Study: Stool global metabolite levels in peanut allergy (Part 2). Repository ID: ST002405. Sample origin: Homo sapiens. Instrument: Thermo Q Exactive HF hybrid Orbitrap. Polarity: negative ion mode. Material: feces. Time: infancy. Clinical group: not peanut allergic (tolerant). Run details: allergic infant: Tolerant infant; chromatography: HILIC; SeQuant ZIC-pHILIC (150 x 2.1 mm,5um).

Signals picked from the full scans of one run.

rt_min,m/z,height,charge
7.15,125.0349,5.0e4,-
7.15,233.0835,4.6e4,-
7.17,143.1071,1.3e5,-
7.17,87.0078,1.1e5,-
7.17,324.1046,1.0e5,-
7.17,131.0708,7.4e4,-
7.17,91.0382,6.9e4,-
7.17,108.0526,6.1e4,-
7.17,145.0501,6.0e4,-
7.17,114.9355,4.3e4,-
7.17,337.0441,3.7e4,-
7.17,303.0892,3.7e4,-
7.19,116.0344,2.1e5,-
7.19,151.0727,1.4e5,-
7.19,305.1048,5.3e4,-
7.19,99.0442,4.9e4,-
7.19,118.0584,4.8e4,-
7.19,122.9668,4.3e4,-
7.19,230.0715,3.9e4,-
7.21,203.1031,1.3e5,-
7.21,261.1090,8.8e4,-
7.21,422.1780,5.8e4,-
7.21,449.2328,5.6e4,-
7.21,122.0241,5.4e4,-
7.21,321.1301,5.2e4,-
7.21,190.0712,4.8e4,-
7.21,248.1139,4.3e4,-
7.21,331.1621,4.2e4,-
7.21,244.0438,3.9e4,-
7.21,199.1698,3.8e4,-
7.24,162.0485,2.5e5,1
7.24,455.1685,2.3e5,1
7.24,159.0294,1.9e5,-
7.24,173.0926,1.6e5,-
7.24,365.1564,1.0e5,1
7.24,98.0239,9.8e4,-
7.24,358.1982,6.5e4,-
7.24,495.1832,5.7e4,-
7.24,189.0404,5.3e4,-
7.24,366.1403,4.6e4,-
7.24,103.0203,4.4e4,-
7.24,107.0691,4.0e4,-
7.24,94.9965,3.8e4,-
7.26,91.0389,2.1e5,-
7.26,160.0249,1.5e5,-
7.26,108.0208,7.2e4,-
7.26,161.0086,6.6e4,-
7.26,115.0393,6.3e4,-
7.26,187.0415,5.0e4,-
7.26,135.0546,4.6e4,-
7.26,89.2231,4.3e4,-
7.26,92.0208,4.0e4,-
7.28,100.0394,1.3e5,-
7.28,116.0708,1.1e5,-
7.28,161.0076,8.0e4,-
7.28,94.9630,4.4e4,-
7.28,357.2505,4.0e4,-
7.28,72.9920,3.9e4,-
7.30,147.0658,9.7e4,-
7.30,135.0445,7.3e4,-
7.30,122.0241,6.1e4,-
7.30,125.0350,5.2e4,-
7.30,241.0751,4.7e4,-
7.30,428.0950,4.3e4,-
7.30,130.0504,4.3e4,-
7.30,103.9980,3.6e4,-
7.32,194.0454,2.3e5,-
7.32,191.0555,1.8e5,-
7.32,226.0829,1.4e5,-
7.32,211.0607,6.1e4,-
7.32,122.0322,5.3e4,-
7.32,71.0128,4.8e4,-
7.32,129.0550,4.2e4,-
7.32,107.0289,4.0e4,-
7.35,341.1212,5.7e4,-
7.35,167.0181,5.7e4,-
7.35,122.9666,5.5e4,-
7.35,128.0341,5.0e4,-
7.35,109.0286,4.5e4,-
7.35,96.9765,4.1e4,-
7.38,121.0574,1.9e5,-
7.38,151.0735,1.4e5,-
7.38,131.0708,7.9e4,-
7.38,101.0235,7.2e4,-
7.38,147.0289,4.1e4,-
7.38,237.0370,4.0e4,-
7.40,111.0191,1.5e5,-
7.40,107.0294,4.1e4,-
7.42,91.0389,1.4e5,-
7.42,370.1145,5.6e4,-
7.42,237.0781,4.5e4,-
7.44,339.0930,1.4e5,-
7.44,108.0528,6.2e4,-
7.44,346.0826,4.7e4,-
7.44,206.1029,4.3e4,-
7.44,213.5442,3.7e4,-
7.46,361.1125,1.9e5,1
7.46,177.0399,1.0e5,-
7.46,385.1475,6.0e4,-
7.46,151.0259,5.8e4,-
7.46,213.5437,5.3e4,-
7.46,123.9014,4.8e4,-
7.48,218.1030,2.3e5,1
7.48,171.1385,6.7e4,-
7.48,146.0817,5.1e4,-
7.48,254.0514,4.3e4,-
7.48,129.0914,3.9e4,-
7.50,87.0298,4.1e4,-
7.50,239.0519,4.1e4,-
7.52,90.9704,1.1e5,-
7.52,327.1044,9.9e4,-
7.52,73.0398,7.1e4,-
7.52,180.0953,6.2e4,-
7.52,114.9356,4.5e4,-
7.55,240.0359,1.9e5,1
7.55,154.0253,8.7e4,-
7.55,215.1397,6.6e4,-
7.55,235.9529,6.1e4,-
7.55,244.1303,5.9e4,-
7.55,265.0298,5.7e4,-
7.55,117.0186,4.0e4,-
7.55,343.1007,3.7e4,-
7.57,281.0989,5.6e4,-
7.57,264.0349,5.4e4,-
7.57,96.9689,4.8e4,-
7.57,231.1234,4.5e4,-
7.57,228.0182,4.3e4,-
7.59,235.0819,1.6e5,-
7.59,128.0346,8.0e4,-
7.59,180.0082,6.9e4,-
7.59,131.0835,6.5e4,-
7.59,80.0108,5.7e4,-
7.59,298.0782,5.5e4,-
7.59,351.1155,3.8e4,-
7.62,131.0706,8.2e4,-
7.62,131.0839,7.5e4,-
7.62,73.0171,7.1e4,-
7.62,87.0293,6.3e4,-
7.62,129.7352,4.7e4,-
7.62,288.1202,4.5e4,-
7.64,377.1353,1.9e5,1
7.64,135.0445,7.4e4,-
7.64,229.1078,7.3e4,-
7.64,154.0615,7.2e4,-
7.64,204.0344,6.4e4,-
7.64,352.0997,5.0e4,-
7.64,122.0240,4.9e4,-
7.64,235.9537,4.8e4,-
7.64,91.0391,4.3e4,-
7.64,306.1195,4.3e4,-
7.64,237.0723,4.3e4,-
7.67,219.0771,1.0e5,-
7.67,150.0554,9.7e4,-
7.67,185.0927,8.2e4,-
7.67,233.0850,5.9e4,-
7.67,297.0936,4.5e4,-
7.69,123.9880,2.2e5,-
7.69,88.0476,7.6e4,-
7.69,204.1398,7.0e4,-
7.69,161.0814,5.3e4,-
7.69,114.9356,4.1e4,-
7.69,440.1313,3.7e4,-
7.72,283.0783,2.7e5,1
7.72,259.1186,1.2e5,-
7.72,244.0323,1.2e5,-
7.72,89.0088,6.3e4,-
7.72,87.0298,5.4e4,-
7.72,73.0174,5.0e4,-
7.72,213.0518,4.3e4,-
7.72,130.4391,4.3e4,-
7.74,272.0447,2.6e5,1
7.74,245.1392,1.6e5,-
7.74,355.0994,1.4e5,-
7.74,259.0682,1.1e5,-
7.74,100.0520,7.0e4,-
7.74,223.0846,6.4e4,-
7.74,123.9014,5.1e4,-
7.74,345.1783,4.7e4,-
7.74,122.0652,4.7e4,-
7.78,385.1101,2.1e5,1
7.78,223.0571,1.5e5,-
7.78,74.0236,9.9e4,-
7.78,217.0284,8.6e4,-
7.78,100.0517,8.0e4,-
7.78,181.0500,7.0e4,-
7.78,155.0014,5.8e4,-
7.78,326.0879,4.2e4,-
7.78,344.0962,3.8e4,-
7.78,228.0985,3.8e4,-
7.78,225.0878,3.7e4,-
7.80,143.0343,2.3e5,-
7.80,115.0756,1.7e5,-
7.80,116.0708,1.2e5,-
7.80,162.0486,1.0e5,-
7.80,147.0290,9.2e4,-
7.80,155.0010,8.7e4,-
7.80,241.1079,7.9e4,-
7.80,87.0587,6.1e4,-
7.80,129.0548,5.9e4,-
7.80,177.0765,5.8e4,-
